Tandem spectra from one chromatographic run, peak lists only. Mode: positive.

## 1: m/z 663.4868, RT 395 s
# m/z,Relative intensity
309.278,100
654.991,9
663.491,96

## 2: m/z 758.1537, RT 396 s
# m/z,Relative intensity
124.999,3
184.073,100
739.576,2

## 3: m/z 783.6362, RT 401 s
# m/z,Relative intensity
146.981,1
184.073,25
185.079,1
309.271,1
362.271,1
442.273,2
467.376,2
468.378,3
491.372,2
492.381,4
575.499,1
576.503,2
577.522,1
578.528,2
593.539,1
594.555,6
599.498,1
600.505,4
724.498,6
748.620,2
761.584,1
765.629,1
766.591,1
783.632,100

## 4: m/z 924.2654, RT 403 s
# m/z,Relative intensity
147.069,1
149.040,1
207.033,1
221.084,2
223.069,2
266.998,4
281.052,6
297.088,1
309.281,1
341.018,10
355.071,23
371.100,25
415.039,1
429.087,20
445.120,16
503.105,3
519.131,3
519.152,2
577.135,2
593.155,1
651.122,1
852.741,1
870.745,1
873.207,1
889.226,13
906.681,1
924.268,100

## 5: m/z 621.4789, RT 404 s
# m/z,Relative intensity
89.062,2
265.258,8
309.279,83
509.175,16
520.499,5
565.264,8
621.472,100

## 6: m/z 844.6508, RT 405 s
# m/z,Relative intensity
184.073,13
786.599,100
844.649,21

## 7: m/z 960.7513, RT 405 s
# m/z,Relative intensity
277.217,1
293.213,4
493.397,2
533.420,1
545.378,3
613.481,3
615.496,4
617.534,2
625.443,2
629.482,3
631.495,9
643.453,11
645.486,2
661.457,2
777.613,2
786.604,1
801.605,4
825.592,2
843.651,2
873.693,3
889.708,5
891.702,9
907.708,15
925.710,12
942.690,2
942.740,3
943.704,1
960.745,100

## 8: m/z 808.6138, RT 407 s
# m/z,Relative intensity
146.982,7
493.392,4
603.532,16
625.516,71
749.506,100
773.629,5

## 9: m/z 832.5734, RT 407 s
# m/z,Relative intensity
184.070,1
341.301,1
604.519,1
627.545,1
649.514,14
772.509,1
772.571,1
773.507,14
773.569,1
774.594,4
779.643,1
832.583,100

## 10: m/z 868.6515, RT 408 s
# m/z,Relative intensity
184.072,12
309.276,3
491.373,2
535.365,12
591.487,4
683.417,3
683.560,2
683.587,11
764.493,4
791.573,3
808.530,3
808.582,3
810.603,100
850.654,2
851.604,8

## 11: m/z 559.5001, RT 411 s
# m/z,Relative intensity
259.219,3
283.226,3
284.228,6
285.236,9
286.236,12
287.248,6
288.246,4
312.269,3
313.265,8
314.275,12
315.281,14
316.285,7
341.296,5
342.300,2
522.460,6
523.470,5
524.464,100
542.470,4
542.490,4
559.495,46

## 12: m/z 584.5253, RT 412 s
# m/z,Relative intensity
81.075,1
220.213,1
238.220,1
309.271,2
311.256,13
312.261,27
312.337,1
313.265,19
316.125,1
507.326,1
521.450,2
521.496,1
547.486,1
548.483,1
549.476,36
566.488,3
567.485,6
584.521,100

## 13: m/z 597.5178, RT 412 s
# m/z,Relative intensity
59.064,63
81.072,9
107.086,4
134.105,4
147.116,6
163.152,7
263.237,18
264.251,7
299.222,28
300.223,35
309.279,100
325.240,27
326.240,17
354.276,8
379.286,42
380.279,16
380.300,14
382.310,15
407.317,35
408.321,70
464.378,24
492.413,51
519.448,7
520.442,32
520.467,5
580.449,7

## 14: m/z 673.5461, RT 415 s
# m/z,Relative intensity
59.065,27
59.073,6
257.207,5
309.282,16
311.267,13
311.287,3
382.314,4
383.329,6
384.321,21
456.357,20
496.433,15
550.496,17
588.463,5
638.536,36
656.479,2
656.569,15
664.999,5
673.541,100

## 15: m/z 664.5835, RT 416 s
# m/z,Relative intensity
55.054,1
100.114,37
264.256,1
264.269,1
283.182,2
293.176,5
294.192,1
309.282,13
311.297,13
319.192,4
319.216,1
320.199,4
321.206,4
376.225,4
549.469,1
549.484,7
552.352,4
603.412,1
604.411,1
604.431,7
604.453,3
606.425,2
608.405,2
628.608,3
629.536,8
646.604,3
646.629,1
664.586,100

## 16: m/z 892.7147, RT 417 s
# m/z,Relative intensity
277.223,4
313.273,4
503.373,4
545.453,3
547.479,9
561.449,7
563.469,23
577.445,6
579.456,7
587.470,3
589.479,10
591.508,4
601.443,25
603.454,3
605.473,12
605.519,3
619.453,4
629.479,10
707.595,6
757.603,8
821.657,6
823.674,8
832.497,5
839.670,17
857.671,37
857.709,12
875.691,5
892.726,100

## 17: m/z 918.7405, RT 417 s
# m/z,Relative intensity
275.202,6
277.215,2
573.481,5
575.499,3
587.450,3
587.475,8
588.454,4
589.492,7
591.494,8
601.446,3
601.490,3
603.459,10
603.474,5
626.446,4
627.459,26
629.474,8
633.510,4
751.582,4
759.574,5
849.696,3
865.688,41
882.685,4
883.549,3
883.646,3
883.698,100
900.702,7
900.737,7
901.713,3

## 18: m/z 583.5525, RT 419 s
# m/z,Relative intensity
285.244,24
286.247,22
311.259,12
312.263,15
337.275,19
338.279,28
339.290,2
340.293,3
548.476,100
566.488,7

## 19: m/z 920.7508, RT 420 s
# m/z,Relative intensity
277.214,3
489.355,3
511.376,3
573.485,8
575.516,4
587.478,5
589.485,8
591.500,6
605.469,3
607.502,4
611.470,17
629.479,19
685.548,4
743.575,6
753.590,12
753.620,3
762.620,3
767.621,17
785.633,11
849.699,19
860.546,4
860.573,11
867.708,100
885.668,8
885.709,39
902.719,4
903.719,3
920.753,54

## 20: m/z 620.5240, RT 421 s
# m/z,Relative intensity
133.090,6
323.267,23
325.270,47
335.263,65
337.286,44
339.284,20
525.199,4
525.217,13
537.261,9
555.259,43
585.485,100
603.426,9
603.469,14
603.493,76
603.519,9
620.516,87

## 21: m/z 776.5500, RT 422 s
# m/z,Relative intensity
294.317,1
307.299,1
385.276,36
387.290,3
390.281,1
392.292,18
466.327,1
508.281,3
635.537,12
758.546,1
762.600,3
776.556,100

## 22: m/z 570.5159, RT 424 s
# m/z,Relative intensity
271.225,4
285.244,13
299.258,32
311.258,39
325.274,16
327.287,4
339.287,5
535.472,100
553.482,4
570.508,38

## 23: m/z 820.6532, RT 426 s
# m/z,Relative intensity
184.073,39
503.368,2
507.402,2
547.402,3
575.501,2
633.580,2
634.588,6
635.586,16
679.560,16
758.623,3
762.600,100
785.620,2
802.628,7
802.673,4
803.609,2
803.639,5

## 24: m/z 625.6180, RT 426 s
# m/z,Relative intensity
74.098,23
264.269,42
277.214,9
278.222,7
282.279,5
283.267,3
313.275,11
314.278,12
351.248,7
352.258,4
516.509,10
519.432,6
534.523,100
552.529,12
590.483,31
607.646,6
608.496,51

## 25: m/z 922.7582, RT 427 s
# m/z,Relative intensity
261.222,4
313.278,3
467.366,4
489.351,3
531.405,7
573.495,3
575.500,17
577.514,3
589.481,14
591.499,12
595.462,4
604.542,3
607.496,9
612.469,3
613.480,20
617.511,5
630.475,4
631.497,15
745.595,3
747.615,4
755.607,13
768.601,4
769.630,10
787.641,4
851.709,17
869.716,91
887.726,41
922.758,100

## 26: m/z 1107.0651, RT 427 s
# m/z,Relative intensity
264.270,14
265.270,8
283.261,7
309.280,8
505.530,3
517.515,8
518.515,6
534.522,58
535.529,100
536.532,96
536.573,4
537.537,29
552.532,27
553.538,40
554.544,47
555.545,15
602.591,7
810.579,15
926.703,3
1088.767,6
1089.807,17
1101.067,2
1107.072,65

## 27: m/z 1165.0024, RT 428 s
# m/z,Relative intensity
574.516,100
613.479,77
1165.004,64

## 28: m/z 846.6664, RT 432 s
# m/z,Relative intensity
184.073,16
467.379,4
535.423,2
547.469,4
549.418,3
573.476,3
575.505,3
601.512,3
605.557,4
660.607,5
661.600,15
705.563,4
774.574,4
786.461,3
788.613,100
790.600,2
811.618,3
828.660,4
829.635,9
829.681,4
846.668,55

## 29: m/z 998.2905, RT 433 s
# m/z,Relative intensity
221.084,4
223.063,4
266.997,5
281.052,14
283.266,1
297.079,7
309.279,2
324.990,1
341.013,11
355.072,25
371.100,21
429.061,2
429.090,21
445.114,3
445.129,5
503.105,6
519.144,2
741.201,3
963.206,1
963.240,17
980.698,2
998.282,100

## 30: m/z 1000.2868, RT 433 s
# m/z,Relative intensity
221.087,2
281.051,8
282.056,2
283.037,2
299.092,2
309.285,15
341.016,7
355.073,19
356.076,12
357.080,4
371.106,10
372.102,9
373.100,11
429.085,11
430.084,9
430.109,2
431.096,8
445.116,7
446.126,2
447.111,5
503.118,15
504.114,6
505.092,6
505.114,3
519.155,4
965.251,10
965.277,7
1000.286,100

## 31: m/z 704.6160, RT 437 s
# m/z,Relative intensity
88.113,100
184.075,16
313.269,14
314.275,21
327.291,7
340.296,22
341.296,11
563.512,5
563.533,24
605.322,15

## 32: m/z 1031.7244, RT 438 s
# m/z,Relative intensity
309.277,16
310.275,4
323.254,1
323.269,4
419.315,1
639.499,1
640.502,4
641.488,7
641.514,3
727.564,2
978.754,2
1014.752,4
1023.215,3
1025.707,4
1031.739,100

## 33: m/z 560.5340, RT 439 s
# m/z,Relative intensity
285.243,12
286.246,20
287.249,14
313.274,9
314.278,21
315.278,18
523.468,3
524.474,3
525.478,100
543.492,6

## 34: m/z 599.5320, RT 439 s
# m/z,Relative intensity
59.063,14
237.218,5
261.221,5
299.222,18
300.226,16
325.236,44
326.239,44
327.257,19
328.256,22
339.280,5
353.273,28
354.273,45
355.281,27
356.284,45
381.301,26
382.304,31
409.331,17
410.334,36
438.366,9
465.395,4
466.402,7
487.335,5
493.428,15
494.430,100
521.447,7
522.462,73
564.503,10
582.475,4

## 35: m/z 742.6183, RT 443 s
# m/z,Relative intensity
213.113,10
321.312,10
337.275,100
339.290,40
353.304,22
365.308,31
378.282,14
390.284,7
404.292,12
404.307,9
406.306,48
411.354,9
435.348,10
441.314,8
462.310,13
467.419,8
469.352,49
549.488,18
551.490,9
551.510,25
601.510,14
601.553,62
627.540,23
689.518,6
707.579,29
724.559,10
724.606,9
724.641,26

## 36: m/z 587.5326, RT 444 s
# m/z,Relative intensity
286.248,2
287.246,2
311.258,7
312.261,20
313.268,31
314.274,31
315.281,26
316.283,12
341.297,2
550.491,7
551.497,6
552.497,100
570.507,8
587.533,45

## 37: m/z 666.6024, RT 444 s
# m/z,Relative intensity
59.063,2
83.086,4
100.114,42
219.175,1
236.250,1
293.179,9
294.183,7
295.195,3
296.204,3
301.153,2
321.213,2
322.211,1
350.211,3
359.266,1
551.498,2
551.519,2
551.538,1
605.444,5
606.451,24
621.305,4
631.536,1
649.437,3
649.526,3
666.600,100

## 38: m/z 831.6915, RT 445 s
# m/z,Relative intensity
125.000,1
184.074,21
185.080,2
385.269,1
465.362,1
523.482,1
532.356,1
534.392,1
573.473,1
575.465,1
646.578,1
646.609,2
771.433,1
771.545,1
773.596,1
773.620,6
796.610,2
813.640,5
831.688,100

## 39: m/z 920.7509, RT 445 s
# m/z,Relative intensity
277.216,3
293.213,4
465.355,2
505.358,3
507.406,3
531.406,4
547.401,3
573.485,5
575.499,8
589.482,13
591.500,18
603.451,2
605.481,16
607.484,3
611.466,4
629.478,36
647.471,2
647.500,3
743.589,3
761.590,5
767.613,4
785.629,6
803.636,2
851.699,9
867.703,19
885.711,50
903.721,4
920.750,100

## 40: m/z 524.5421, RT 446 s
# m/z,Relative intensity
184.074,1
254.296,2
256.267,16
268.301,51
286.312,8
506.527,33
507.483,2
507.523,5
524.542,100

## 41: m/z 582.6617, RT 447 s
# m/z,Relative intensity
57.036,3
59.067,7
157.104,3
165.092,14
249.192,4
281.244,5
283.228,7
285.243,21
311.258,39
337.271,19
337.279,5
339.293,15
429.374,6
515.462,6
529.529,8
533.502,11
537.555,4
547.472,100
547.559,11
549.486,15
565.461,13
565.493,24
565.542,4
565.572,9

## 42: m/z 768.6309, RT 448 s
# m/z,Relative intensity
184.074,2
213.112,8
239.244,2
313.270,2
341.304,2
361.288,2
362.275,5
391.314,3
406.296,2
407.323,3
421.322,4
469.354,16
477.358,9
495.367,34
497.373,2
517.436,3
523.399,2
533.424,6
575.507,2
577.515,42
579.537,7
627.529,18
627.564,4
717.605,2
733.592,50
751.599,4
751.637,4
768.629,100

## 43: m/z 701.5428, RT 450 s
# m/z,Relative intensity
59.064,1
285.244,3
286.252,7
337.280,2
338.281,4
405.290,2
405.303,3
406.301,11
411.349,9
412.351,2
427.346,8
428.345,11
455.370,7
456.380,5
523.457,5
524.472,11
560.497,1
596.474,8
603.499,2
616.491,8
665.588,2
666.559,5
666.584,17
666.606,2
684.504,1
684.566,4
684.598,2
701.533,100

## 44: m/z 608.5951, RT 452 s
# m/z,Relative intensity
59.065,3
261.222,3
311.263,11
313.272,12
327.082,4
328.081,8
335.256,6
337.272,11
383.140,12
384.149,16
439.203,16
440.209,42
495.267,29
496.269,100
520.510,2
551.330,13
552.334,88
573.467,4
573.485,11
573.510,7
575.490,4
575.514,5
591.479,3
591.503,5

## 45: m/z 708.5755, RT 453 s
# m/z,Relative intensity
383.143,2
411.309,3
435.315,5
439.203,8
495.265,32
551.329,39
575.503,8
607.390,52
663.455,100
708.581,9

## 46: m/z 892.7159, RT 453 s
# m/z,Relative intensity
184.073,2
277.217,7
547.481,3
549.489,5
561.447,3
563.463,9
565.484,2
575.431,3
585.452,6
589.466,3
589.488,5
601.445,15
603.455,3
605.475,3
613.478,2
619.461,4
629.487,6
719.589,2
757.601,2
810.652,2
839.655,3
839.688,4
839.720,2
841.680,6
841.714,2
857.680,18
875.725,3
892.707,100

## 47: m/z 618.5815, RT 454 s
# m/z,Relative intensity
234.225,3
236.236,19
254.251,3
262.255,14
264.269,16
280.264,2
282.285,2
359.260,3
360.260,6
361.268,6
582.562,9
600.568,100
601.517,3
618.580,18

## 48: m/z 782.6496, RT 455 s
# m/z,Relative intensity
171.105,1
227.128,10
389.307,2
390.308,5
391.309,3
392.291,1
393.295,2
394.299,1
481.357,2
483.369,24
491.374,10
495.368,1
508.388,2
509.384,44
511.400,1
514.320,1
551.506,2
577.520,23
579.536,2
641.586,20
726.544,1
747.610,34
765.636,6
782.642,100

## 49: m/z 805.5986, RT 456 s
# m/z,Relative intensity
143.156,36
385.278,5
386.274,7
386.296,1
415.270,3
420.327,6
421.318,7
421.334,1
507.380,1
531.354,6
532.362,8
606.573,1
641.510,12
728.471,6
788.500,4
788.613,8
805.602,100

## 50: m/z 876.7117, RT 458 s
# m/z,Relative intensity
184.073,3
277.217,4
545.454,4
547.472,9
559.398,2
561.443,2
561.464,4
563.470,14
573.487,10
575.501,7
577.407,3
577.523,37
579.536,4
585.449,19
587.463,6
589.486,9
602.523,2
603.444,4
603.534,26
613.477,5
617.528,2
823.644,4
823.677,6
841.695,71
858.679,5
859.703,10
859.745,3
876.713,100

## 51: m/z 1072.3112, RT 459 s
# m/z,Relative intensity
147.067,1
221.082,1
223.062,1
266.996,2
281.053,6
295.100,1
297.080,1
341.019,6
355.071,18
371.104,16
415.035,2
429.087,11
445.120,10
445.149,1
503.109,2
519.133,2
799.169,2
1037.250,3
1037.282,7
1072.311,100

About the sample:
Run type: pooled QC
Method: positive ion mode
Data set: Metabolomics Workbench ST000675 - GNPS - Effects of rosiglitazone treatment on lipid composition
